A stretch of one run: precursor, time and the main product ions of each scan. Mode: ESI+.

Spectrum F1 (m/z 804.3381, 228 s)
207.0635 | 1000
768.3173 | 834
786.3369 | 764
190.0525 | 674
174.0484 | 595
177.0546 | 553
787.3435 | 490
263.1382 | 481
438.2473 | 465
215.1369 | 450
162.0509 | 447
187.1392 | 441
802.3247 | 350
439.2357 | 305
715.3149 | 302
120.0775 | 290
769.3598 | 290
268.0811 | 287
391.1898 | 275
279.0280 | 266
213.1285 | 263
350.1357 | 260

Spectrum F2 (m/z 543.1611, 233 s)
146.0597 | 1000
174.0558 | 156
162.0551 | 155
192.0674 | 114
147.0637 | 89
208.0582 | 69
120.0824 | 63
109.0309 | 59
177.0537 | 57
207.0641 | 47
213.1235 | 47
147.0458 | 46
178.0549 | 38
130.1437 | 37
163.0553 | 35
175.0533 | 34
151.0725 | 34
269.1026 | 31
190.0548 | 31
128.0515 | 30

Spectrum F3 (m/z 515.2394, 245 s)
177.0553 | 1000
145.0298 | 257
178.0580 | 159
162.0572 | 141
271.0583 | 136
321.1805 | 106
304.1541 | 93
339.1922 | 69
146.0328 | 67
205.0877 | 60
248.1282 | 49
322.1871 | 46
117.0332 | 45
149.0609 | 36
177.0965 | 36
222.1630 | 36
189.0475 | 35
137.0596 | 33
335.2442 | 33
305.1548 | 32

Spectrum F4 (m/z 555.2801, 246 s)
136.0392 | 1000
265.1544 | 260
137.0426 | 113
215.1381 | 65
221.1265 | 63
249.1254 | 63
555.2767 | 62
187.1423 | 56
511.2558 | 56
512.2658 | 50
116.0715 | 47
146.0653 | 45
266.1548 | 44
134.0605 | 42
120.0773 | 41
162.0553 | 40
213.1225 | 37
295.1654 | 36
185.1618 | 33
147.1177 | 32

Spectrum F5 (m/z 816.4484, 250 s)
229.1569 | 1000
331.0819 | 404
489.2322 | 252
425.2842 | 241
177.0569 | 214
588.3043 | 214
293.1128 | 182
162.0542 | 179
207.0685 | 154
507.1109 | 147
230.1552 | 144
392.1819 | 135
426.2806 | 130
387.2236 | 115
169.1246 | 109
178.0546 | 104
213.1288 | 93
229.1286 | 92
231.0965 | 88
273.1170 | 88
490.2320 | 87
299.1419 | 84

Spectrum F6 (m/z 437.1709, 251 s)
378.0944 | 1000
379.1002 | 243
420.1364 | 225
349.0769 | 132
147.0435 | 105
366.0962 | 103
348.0978 | 63
421.1454 | 58
346.0740 | 54
177.0518 | 51
348.0756 | 51
213.1196 | 48
306.0485 | 46
318.0528 | 43
350.0725 | 42
346.0485 | 41
316.0589 | 36
405.1204 | 34
116.0673 | 34
136.0765 | 34
437.1659 | 32
204.1011 | 30

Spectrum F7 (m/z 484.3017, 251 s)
177.0538 | 1000
484.2990 | 512
110.0691 | 394
156.0767 | 356
438.2939 | 347
145.0284 | 308
277.2148 | 185
178.0602 | 132
137.0595 | 125
464.3085 | 108
98.9855 | 107
139.1109 | 92
173.1264 | 78
141.1014 | 75
147.0395 | 67
195.1493 | 66
91.0535 | 65
95.0875 | 64
265.1527 | 63
163.1061 | 60
117.0326 | 59
156.1034 | 59

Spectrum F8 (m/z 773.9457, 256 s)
480.2775 | 1000
481.2819 | 384
462.2606 | 175
498.2896 | 152
516.3017 | 110
482.2848 | 92
207.0609 | 74
208.0554 | 52
213.1229 | 46
463.2762 | 46
215.1455 | 38
499.3100 | 36
337.2486 | 35
247.1068 | 35
498.2220 | 31

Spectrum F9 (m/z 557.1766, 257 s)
146.0606 | 1000
174.0557 | 327
162.0550 | 246
555.2529 | 241
136.0418 | 227
147.0646 | 224
554.2570 | 199
192.0659 | 187
536.2352 | 168
222.0764 | 150
175.0406 | 147
337.2453 | 146
155.0835 | 111
192.0994 | 105
109.0275 | 95
147.1139 | 92
125.0942 | 89
269.1859 | 89
319.2423 | 77
163.0418 | 74
147.0247 | 70
112.0815 | 69

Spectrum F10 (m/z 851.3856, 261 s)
177.0553 | 1000
265.1539 | 756
441.2009 | 476
411.1913 | 471
235.1433 | 252
178.0587 | 164
266.1600 | 144
442.2064 | 131
412.1972 | 130
291.1337 | 117
147.0449 | 90
236.1458 | 42
462.2683 | 35
292.1403 | 30

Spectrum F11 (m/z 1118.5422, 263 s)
441.2062 | 1000
177.0514 | 340
442.2051 | 327
265.1534 | 229
207.0644 | 153
146.0562 | 136
316.0864 | 106
247.1347 | 101
127.0385 | 99
441.1073 | 78
370.1104 | 71
352.1055 | 68
174.0572 | 65
464.2638 | 64
147.0488 | 59
607.3051 | 59
825.3893 | 58
169.0497 | 57
319.0959 | 57
385.1523 | 57
279.1349 | 55
462.2708 | 55

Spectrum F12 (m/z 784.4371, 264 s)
215.1393 | 1000
328.2229 | 204
207.0634 | 182
441.1997 | 143
216.1384 | 92
265.1620 | 72
263.1407 | 70
174.0550 | 66
208.0613 | 64
177.0498 | 62
190.0511 | 61
244.1328 | 57
246.0751 | 53
181.0473 | 52
674.6459 | 52
130.1610 | 51
385.2782 | 50
442.2074 | 49
782.2677 | 47
101.0714 | 45
316.0842 | 45
377.1283 | 42

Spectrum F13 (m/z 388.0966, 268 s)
228.0467 | 1000
147.0426 | 135
182.0610 | 135
229.0490 | 131
119.0535 | 86
144.0847 | 61
166.0634 | 61
135.1224 | 60
198.0620 | 53
145.1003 | 50
95.0851 | 47
227.0019 | 46
254.0688 | 45
105.0716 | 44
212.9780 | 42
213.0505 | 41
317.2262 | 41
228.1202 | 37
224.0903 | 37
124.0939 | 36
223.0623 | 36
230.0385 | 36

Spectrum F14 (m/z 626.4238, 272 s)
623.0342 | 1000
624.0285 | 379
227.1774 | 134
541.0052 | 119
199.1835 | 112
622.0423 | 110
216.1365 | 105
263.1403 | 102
329.2147 | 102
177.0565 | 101
298.2125 | 101
215.1409 | 98
187.1417 | 90
209.0792 | 90
478.9926 | 89
207.0672 | 86
540.9639 | 84
171.1099 | 78
116.0719 | 77
213.1262 | 76
542.0064 | 76
181.0523 | 75

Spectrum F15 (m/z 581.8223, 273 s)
259.1095 | 1000
185.1657 | 358
263.1416 | 124
260.1021 | 94
219.0885 | 85
579.3018 | 84
223.0853 | 78
305.1512 | 76
293.2053 | 76
120.0818 | 73
175.0385 | 73
575.3353 | 73
567.2853 | 72
249.0947 | 70
373.2000 | 67
463.2758 | 67
512.7258 | 67
325.0975 | 67
491.7030 | 67
285.1721 | 65
186.1692 | 63
185.1141 | 62

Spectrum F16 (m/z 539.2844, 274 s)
148.0040 | 1000
413.2692 | 424
484.2493 | 257
395.2556 | 218
502.2575 | 167
359.2330 | 164
396.2552 | 97
503.2610 | 95
520.2717 | 95
251.1741 | 83
414.2695 | 82
149.0065 | 81
377.2466 | 79
295.2042 | 72
337.2608 | 65
485.2486 | 64
502.2111 | 60
360.2354 | 56
117.0333 | 53
379.2586 | 53
147.1151 | 51
249.1251 | 51

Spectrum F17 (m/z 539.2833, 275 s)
148.0027 | 1000
484.2474 | 425
413.2600 | 255
395.2506 | 178
502.2569 | 164
485.2489 | 121
503.2661 | 89
235.1411 | 84
504.2679 | 84
539.2817 | 81
520.2677 | 80
362.1966 | 77
380.2563 | 74
329.0693 | 68
397.2620 | 65
211.1382 | 64
331.0871 | 62
378.2468 | 62
166.1244 | 59
392.1587 | 59
137.1278 | 58
449.2768 | 58

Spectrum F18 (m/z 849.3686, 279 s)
439.1863 | 1000
177.0543 | 882
323.0923 | 304
585.2281 | 286
615.2328 | 284
147.0450 | 283
411.1902 | 224
326.2285 | 201
440.1906 | 190
308.2214 | 151
413.2780 | 100
437.1597 | 99
586.2415 | 94
178.0579 | 93
616.2387 | 90
586.2098 | 89
412.1909 | 89
557.2260 | 84
849.3703 | 80
218.1204 | 74
146.0319 | 72
190.0478 | 57

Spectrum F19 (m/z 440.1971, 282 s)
177.0557 | 1000
319.1938 | 149
145.0290 | 143
265.1529 | 98
178.0591 | 76
165.0887 | 42
320.2010 | 39

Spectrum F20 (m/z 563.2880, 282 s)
177.0556 | 1000
225.1596 | 273
192.0985 | 213
145.0271 | 210
116.0692 | 139
388.3059 | 131
145.0595 | 127
211.1424 | 119
263.1508 | 119
367.3336 | 112
311.1817 | 111
169.1333 | 106
207.0647 | 105
86.0975 | 104
184.0790 | 102
484.3354 | 101
212.1304 | 98
561.3001 | 95
120.0769 | 92
175.1251 | 92
309.1911 | 91
561.3612 | 87

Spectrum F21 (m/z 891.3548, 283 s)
177.0531 | 1000
291.1326 | 795
207.0663 | 359
579.2000 | 178
292.1386 | 167
167.0686 | 156
439.1855 | 146
387.1426 | 136
413.1185 | 129
403.1357 | 125
566.2086 | 122
415.1430 | 120
579.1613 | 109
381.1279 | 99
565.2150 | 99
190.0433 | 99
208.0674 | 95
563.1941 | 93
178.0588 | 86
480.2400 | 84
580.1859 | 73
593.1910 | 65

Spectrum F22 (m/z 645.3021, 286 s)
177.0549 | 1000
498.2589 | 700
468.2465 | 487
322.2114 | 443
234.1106 | 388
191.0703 | 361
499.2652 | 338
480.2503 | 312
204.0989 | 292
181.0517 | 276
147.0472 | 270
469.2545 | 261
450.2430 | 242
305.1876 | 176
451.2415 | 126
248.1246 | 116
355.1214 | 115
323.2114 | 107
481.2471 | 104
292.2042 | 102
417.1382 | 100
293.2124 | 97

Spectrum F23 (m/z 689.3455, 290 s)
192.0653 | 1000
174.0563 | 568
146.0602 | 499
126.0213 | 485
462.2638 | 277
337.2499 | 168
147.0645 | 137
480.2783 | 111
184.0715 | 105
193.0738 | 105
229.1590 | 83
149.1336 | 82
355.2744 | 75
175.0614 | 74
173.1331 | 69
450.2644 | 66
199.1446 | 65
135.1181 | 65
261.1877 | 65
263.1393 | 64
309.2593 | 64
264.1416 | 63

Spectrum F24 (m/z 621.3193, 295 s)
540.0037 | 1000
124.0393 | 409
477.9870 | 376
558.0106 | 221
475.9954 | 184
393.9686 | 183
455.9875 | 174
621.3188 | 121
415.9704 | 119
541.0140 | 108
351.9606 | 107
413.9801 | 84
478.9828 | 80
177.0536 | 77
331.9519 | 72
476.9938 | 71
126.0249 | 66
125.9891 | 64
373.9672 | 61
457.9812 | 60
248.9785 | 49
269.9328 | 49

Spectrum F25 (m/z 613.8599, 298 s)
177.0542 | 1000
439.1873 | 321
316.1108 | 300
245.0754 | 224
165.0929 | 168
345.2251 | 86
232.1426 | 82
440.1922 | 78
429.1913 | 77
178.0575 | 67
317.1216 | 67
217.0812 | 62
116.0697 | 59
175.1214 | 58
246.0825 | 56
387.1476 | 55
611.3485 | 54
277.2213 | 53
191.1115 | 47
151.1183 | 44
169.0981 | 44
145.0294 | 43

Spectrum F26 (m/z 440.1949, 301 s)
177.0542 | 1000
145.0284 | 204
178.0591 | 119
308.0660 | 103
337.2318 | 92
351.0806 | 65
117.0318 | 51
325.1081 | 44
148.0593 | 35
440.1902 | 34
149.0579 | 32

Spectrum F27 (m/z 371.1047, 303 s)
228.0481 | 1000
182.0632 | 163
229.0552 | 123
230.0436 | 59
200.2029 | 47
194.0614 | 43
123.0401 | 41
137.0920 | 36
95.0608 | 31
162.0528 | 31
256.0456 | 31

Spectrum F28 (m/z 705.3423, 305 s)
462.2668 | 1000
337.2512 | 534
208.0605 | 430
463.2679 | 333
162.0550 | 244
338.2545 | 221
227.1441 | 190
319.2405 | 184
215.1374 | 164
190.0462 | 115
187.1469 | 107
148.0041 | 87
530.2521 | 84
209.1315 | 71
126.0215 | 71
116.0734 | 63
209.0637 | 62
213.1652 | 60
669.3391 | 52
199.1461 | 51
380.1856 | 49
147.1164 | 47

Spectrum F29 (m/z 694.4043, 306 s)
215.1379 | 1000
302.1736 | 456
177.0540 | 172
303.1782 | 128
120.0797 | 120
401.2423 | 109
622.0429 | 92
229.1397 | 86
321.1466 | 86
231.1136 | 79
248.1322 | 77
199.1461 | 76
317.0996 | 75
216.1416 | 73
207.0650 | 72
276.1401 | 71
462.2651 | 71
691.3965 | 71
163.0647 | 68
131.0897 | 66
480.2948 | 65
167.0746 | 65

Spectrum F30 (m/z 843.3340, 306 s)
177.0544 | 1000
367.1156 | 276
213.0534 | 230
353.0998 | 162
178.0662 | 130
291.1324 | 107
335.0874 | 107
145.0265 | 103
209.0788 | 99
368.1176 | 87
147.0465 | 82
191.1090 | 78
416.2585 | 78
208.0668 | 76
116.0693 | 73
173.0463 | 73
191.0686 | 71
341.1473 | 71
403.1242 | 71
441.2237 | 69
293.1295 | 68
479.2323 | 67

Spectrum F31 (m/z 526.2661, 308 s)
151.0750 | 1000
191.1075 | 247
141.0193 | 115
175.1105 | 100
177.0917 | 90
315.1927 | 86
205.1200 | 84
165.0876 | 80
175.0775 | 79
299.0571 | 70
152.0799 | 68
329.0703 | 66
247.0948 | 65
120.0795 | 61
195.1360 | 60
331.0783 | 54
187.0984 | 51
185.0931 | 49
207.0702 | 49
189.0968 | 48
398.2091 | 47
192.1081 | 46

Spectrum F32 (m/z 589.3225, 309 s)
220.0977 | 1000
177.0553 | 359
116.0718 | 306
267.1715 | 290
218.1513 | 235
221.1001 | 186
307.0988 | 172
416.3340 | 166
301.1080 | 161
333.1839 | 156
325.1077 | 146
136.0809 | 145
229.1536 | 135
93.0712 | 122
265.1563 | 121
165.0867 | 108
335.1378 | 107
295.1659 | 100
281.1835 | 96
209.1284 | 94
271.0930 | 94
222.0599 | 93

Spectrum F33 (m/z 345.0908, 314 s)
228.0487 | 1000
182.0601 | 186
229.0514 | 103
194.0607 | 95
228.0141 | 56
230.0487 | 55
110.0719 | 45
159.0242 | 44
167.0688 | 41
155.0611 | 36
194.0330 | 35
137.0982 | 33
184.0710 | 33
182.1097 | 33
182.1635 | 32
86.1003 | 31
168.0610 | 31

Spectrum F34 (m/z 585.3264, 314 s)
216.1021 | 1000
329.1859 | 493
357.1798 | 196
217.1023 | 125
330.1892 | 116
177.0553 | 80
218.1070 | 76
358.1828 | 72
184.0781 | 56
328.1902 | 48
184.0956 | 45
224.0733 | 45
238.1187 | 41
120.0778 | 39
86.0953 | 39
176.1005 | 38
263.1392 | 35
284.1684 | 34
173.1201 | 33
129.1021 | 31
199.1523 | 31
146.0969 | 30

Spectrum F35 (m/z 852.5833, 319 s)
379.2950 | 1000
361.2851 | 446
380.3003 | 231
362.2892 | 135
365.3136 | 54
359.2348 | 42
229.1566 | 41

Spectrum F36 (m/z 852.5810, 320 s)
379.2941 | 1000
361.2844 | 566
380.2986 | 207
362.2900 | 149
365.3159 | 67
344.2595 | 58
381.2983 | 41
246.1487 | 37
359.2307 | 35
363.2852 | 33

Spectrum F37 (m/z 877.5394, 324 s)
379.2957 | 1000
361.2837 | 320
380.3030 | 154
177.0534 | 147
365.3158 | 120
362.2879 | 116
344.2626 | 65
383.3362 | 52
393.2591 | 43
439.1976 | 42
790.6198 | 42
173.0941 | 41
219.0990 | 41
359.2321 | 41
324.1798 | 40
225.0641 | 39
474.2102 | 39
303.0789 | 39
339.1446 | 39
861.4597 | 39
123.1167 | 38
306.0392 | 38

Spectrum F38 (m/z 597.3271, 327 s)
238.0871 | 1000
210.0918 | 457
323.1756 | 314
256.0973 | 193
239.0911 | 185
351.1693 | 110
228.1029 | 96
197.0789 | 45
324.1793 | 44
211.1002 | 43
295.1793 | 37
238.0489 | 34
369.1906 | 33
145.0865 | 30

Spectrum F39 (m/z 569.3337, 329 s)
200.1084 | 1000
313.1898 | 513
201.1116 | 142
314.1903 | 112
341.1906 | 100
116.0712 | 76
228.0995 | 76
268.1657 | 67
229.1546 | 61
249.1679 | 52
277.2147 | 50
129.1035 | 41
159.0941 | 41
215.1432 | 39
151.0732 | 38
309.2115 | 37
202.0997 | 33
177.0525 | 33
342.1785 | 32

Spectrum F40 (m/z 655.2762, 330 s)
655.2781 | 1000
165.0915 | 152
407.3251 | 82
479.2671 | 78
177.0564 | 77
653.3372 | 72
245.1657 | 70
178.0594 | 68
184.0705 | 68
275.1216 | 59
461.2686 | 55
481.3061 | 55
281.0921 | 54
320.2592 | 53
126.0220 | 52
205.1343 | 52
208.0569 | 52
321.1128 | 51
143.0851 | 51
482.3241 | 51
110.0684 | 49
141.0147 | 49

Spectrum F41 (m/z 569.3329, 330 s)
200.1078 | 1000
313.1945 | 322
116.0683 | 189
201.1124 | 151
110.0690 | 87
147.0447 | 77
228.1016 | 75
165.0938 | 72
268.1620 | 71
341.1653 | 68
178.0572 | 65
230.1620 | 63
127.0408 | 62
314.1940 | 62
262.1435 | 61
229.1622 | 61
567.3774 | 61
150.0382 | 52
292.2256 | 52
214.1510 | 52
234.1627 | 52
523.3776 | 51

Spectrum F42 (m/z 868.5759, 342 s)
381.3098 | 1000
363.2993 | 563
382.3138 | 357
364.3027 | 254
385.3435 | 162
367.3315 | 115
510.2612 | 108
383.3134 | 93
379.2941 | 86
384.3239 | 66
511.2603 | 59
381.2451 | 58
292.2216 | 54
558.2567 | 47
380.2961 | 47
244.1223 | 44
409.2754 | 44
330.2299 | 42
787.3283 | 40
457.3353 | 40
555.3201 | 40
145.0487 | 38

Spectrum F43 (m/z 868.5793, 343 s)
381.3104 | 1000
363.3049 | 198
364.2964 | 150
177.0573 | 134
382.3215 | 119
510.2540 | 94
385.3485 | 74
550.2693 | 71
609.3558 | 69
864.3922 | 69
262.1574 | 65
385.3185 | 62
255.1816 | 61
97.0278 | 60
95.0833 | 59
622.0198 | 59
638.1718 | 58
494.3321 | 57
423.2309 | 56
119.0824 | 55
480.2818 | 55
512.2717 | 55

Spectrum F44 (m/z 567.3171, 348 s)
226.0851 | 1000
198.0896 | 562
151.0754 | 190
227.0883 | 136
339.1725 | 125
199.0967 | 120
116.0709 | 84
191.1077 | 58
229.1559 | 56
175.0736 | 50
340.1733 | 44
217.0820 | 42
177.0960 | 31
205.1138 | 30

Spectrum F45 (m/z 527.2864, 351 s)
333.2451 | 1000
123.0454 | 700
334.2456 | 473
147.0447 | 421
305.2503 | 270
189.0541 | 191
233.0819 | 186
149.0599 | 169
357.2488 | 161
124.0485 | 113
351.2564 | 111
306.2479 | 105
141.0203 | 98
163.0786 | 87
358.2414 | 87
137.0626 | 82
351.3059 | 81
362.2120 | 79
136.0822 | 73
148.0444 | 73
177.0547 | 72
371.2526 | 68

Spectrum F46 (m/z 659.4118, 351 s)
659.4100 | 1000
165.0907 | 143
116.0719 | 94
199.0259 | 89
657.3722 | 83
485.3644 | 74
147.1160 | 74
204.1142 | 65
248.1290 | 64
290.1896 | 64
481.3062 | 64
205.1459 | 62
483.3274 | 62
484.2944 | 62
274.1260 | 60
107.0848 | 59
187.0708 | 59
485.3311 | 59
327.2121 | 57
268.1433 | 57
463.1913 | 57
151.0788 | 54

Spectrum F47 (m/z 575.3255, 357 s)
271.1819 | 1000
299.1735 | 358
319.1882 | 237
399.2523 | 199
272.1815 | 144
158.0933 | 137
300.1810 | 101
213.1618 | 86
199.0235 | 85
229.1550 | 84
206.0998 | 77
400.2552 | 71
412.2573 | 70
136.0759 | 65
177.0574 | 63
109.1059 | 62
347.1771 | 57
205.1252 | 54
172.1176 | 50
151.0727 | 49
209.1369 | 48
382.3163 | 46

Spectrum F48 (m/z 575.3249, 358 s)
271.1779 | 1000
272.1808 | 262
299.1712 | 227
399.2505 | 184
319.1810 | 161
158.0984 | 122
400.2548 | 122
172.1163 | 104
300.1766 | 87
229.1528 | 80
206.0936 | 79
86.0947 | 61
116.0691 | 53
165.0869 | 52
95.0856 | 44
124.1115 | 43
412.2624 | 41
120.0833 | 36
132.0817 | 35
112.0756 | 33
207.1064 | 33
136.0753 | 32

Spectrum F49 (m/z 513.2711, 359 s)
123.0436 | 1000
305.2118 | 524
147.0432 | 250
306.2153 | 184
277.2177 | 138
137.0610 | 96
149.0623 | 76
95.0846 | 73
148.0490 | 71
337.2433 | 71
329.2115 | 70
161.0574 | 59
330.2121 | 57
217.0492 | 51
141.0210 | 48
205.1254 | 47
124.0470 | 45
319.2592 | 44
353.2193 | 44
189.0533 | 43
177.0569 | 43
313.2141 | 42

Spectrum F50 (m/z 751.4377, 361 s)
437.1933 | 1000
438.1985 | 258
437.1253 | 171
383.2459 | 102
439.1920 | 97
177.0537 | 63
589.3366 | 52
597.3593 | 50
622.0399 | 45
371.2696 | 44
148.0451 | 42
239.1698 | 42
355.1758 | 42
161.0606 | 41
362.1647 | 41
359.1296 | 40
98.9858 | 39
151.0786 | 39
271.1798 | 39
422.1647 | 39
394.2752 | 38
249.1051 | 38

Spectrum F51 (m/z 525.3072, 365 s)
184.0759 | 1000
269.1647 | 368
297.1622 | 163
185.0795 | 115
186.0875 | 44
270.1626 | 42
235.0955 | 42
86.0964 | 30

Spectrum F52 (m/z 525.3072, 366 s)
184.0760 | 1000
269.1669 | 286
185.0798 | 110
297.1619 | 71
270.1669 | 37
298.1683 | 36
199.1786 | 31

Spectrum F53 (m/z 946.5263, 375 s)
577.3011 | 1000
263.1399 | 990
716.4030 | 904
462.2397 | 892
569.3336 | 730
831.4646 | 705
525.3071 | 559
412.2218 | 534
315.1701 | 485
229.1553 | 471
541.3402 | 461
717.4103 | 408
428.2529 | 346
570.3342 | 340
832.4704 | 333
603.3148 | 333
578.3001 | 324
463.2423 | 311
718.3873 | 262
684.3948 | 229
438.2422 | 220
456.2495 | 204

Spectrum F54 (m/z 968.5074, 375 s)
968.5078 | 1000
313.2819 | 46
924.4879 | 39
925.4749 | 39
133.0612 | 35
549.2610 | 31
207.0612 | 22
213.1261 | 21
854.4541 | 21
129.0967 | 21
762.9547 | 21
391.2661 | 20
136.0770 | 20
595.2881 | 20
335.2228 | 19
871.4729 | 18
212.1063 | 18
336.1789 | 17
410.3269 | 17
335.2553 | 16
219.1287 | 16
781.4253 | 16

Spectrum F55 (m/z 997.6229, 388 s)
520.3385 | 1000
521.3469 | 246
542.3250 | 185
184.0684 | 106
104.1033 | 72
543.3195 | 63
105.1100 | 58

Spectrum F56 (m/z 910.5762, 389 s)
542.3205 | 1000
104.1075 | 268
543.3318 | 245
483.2471 | 177
520.3391 | 121
542.2158 | 71
544.3229 | 58
484.2541 | 50
244.1292 | 49
455.2998 | 48
184.0757 | 43
266.1703 | 39
316.0667 | 38
413.3720 | 37
191.1537 | 35
629.3585 | 33
293.1984 | 32
625.2830 | 32
285.0796 | 30
354.0826 | 30

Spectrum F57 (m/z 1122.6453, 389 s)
520.3394 | 1000
521.3405 | 275
542.3208 | 217
543.3375 | 99
104.1076 | 67
204.0876 | 53
184.0687 | 51
522.3344 | 40
520.2401 | 33
174.0920 | 31
584.2790 | 30

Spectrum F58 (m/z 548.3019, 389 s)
184.0739 | 1000
520.3309 | 281
104.1088 | 267
546.3374 | 167
521.3508 | 110
545.3572 | 105
177.0561 | 79
133.0976 | 75
186.0841 | 75
175.0857 | 74
173.1280 | 73
502.3210 | 70
486.2556 | 70
545.2925 | 69
384.3166 | 67
171.1146 | 66
461.1840 | 65
410.2664 | 62
367.2960 | 60
422.8557 | 60
226.1030 | 59
195.1416 | 58

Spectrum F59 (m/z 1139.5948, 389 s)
520.3354 | 1000
521.3362 | 165
542.3220 | 104
522.3384 | 51
563.3000 | 48
184.0728 | 44
544.3380 | 36
543.3281 | 30

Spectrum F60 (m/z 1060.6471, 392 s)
520.3359 | 1000
521.3405 | 208
313.2668 | 162
104.1061 | 93
185.0751 | 68
502.3326 | 67
363.2979 | 54
542.3239 | 51
488.3296 | 49
258.1031 | 49
279.2331 | 49
229.1709 | 48
314.2752 | 45
184.0754 | 44
365.3011 | 43
495.2791 | 41
121.1017 | 40
244.1371 | 40
688.1495 | 38
393.2270 | 38
186.1573 | 36
952.5576 | 36

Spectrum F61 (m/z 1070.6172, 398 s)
454.2886 | 1000
455.2912 | 307
313.2678 | 187
436.2728 | 84
464.2930 | 52
496.3284 | 52
437.2809 | 49
477.2630 | 41
187.1190 | 38
567.3190 | 38
429.2636 | 37
497.3529 | 37
304.1549 | 36
469.3412 | 36
490.2306 | 36
639.3261 | 36
393.2280 | 35
419.2767 | 35
730.3602 | 35
184.0723 | 35
138.0534 | 33
477.3075 | 33

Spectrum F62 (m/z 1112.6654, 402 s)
496.3421 | 1000
497.3438 | 285
518.3229 | 144
184.0767 | 60
498.3493 | 48
519.3334 | 39
104.1103 | 34

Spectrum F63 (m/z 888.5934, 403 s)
518.3201 | 1000
104.1071 | 317
519.3242 | 281
459.2519 | 227
184.0774 | 68
520.3259 | 59
496.3430 | 58
460.2589 | 51
518.2378 | 38
461.2623 | 35

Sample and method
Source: Mus musculus
Acquired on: maXis
Preparation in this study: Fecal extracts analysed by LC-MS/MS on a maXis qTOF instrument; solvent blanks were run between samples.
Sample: material: feces; method: maXis qTOF, LC-MS/MS; treatment: antibiotics (ampicillin, vancomycin, neomycin, metronidazole) and bile acid gavage; time: 48 hours
Project: Antibiotic Mice Gavage Fecal Longitudinal Study
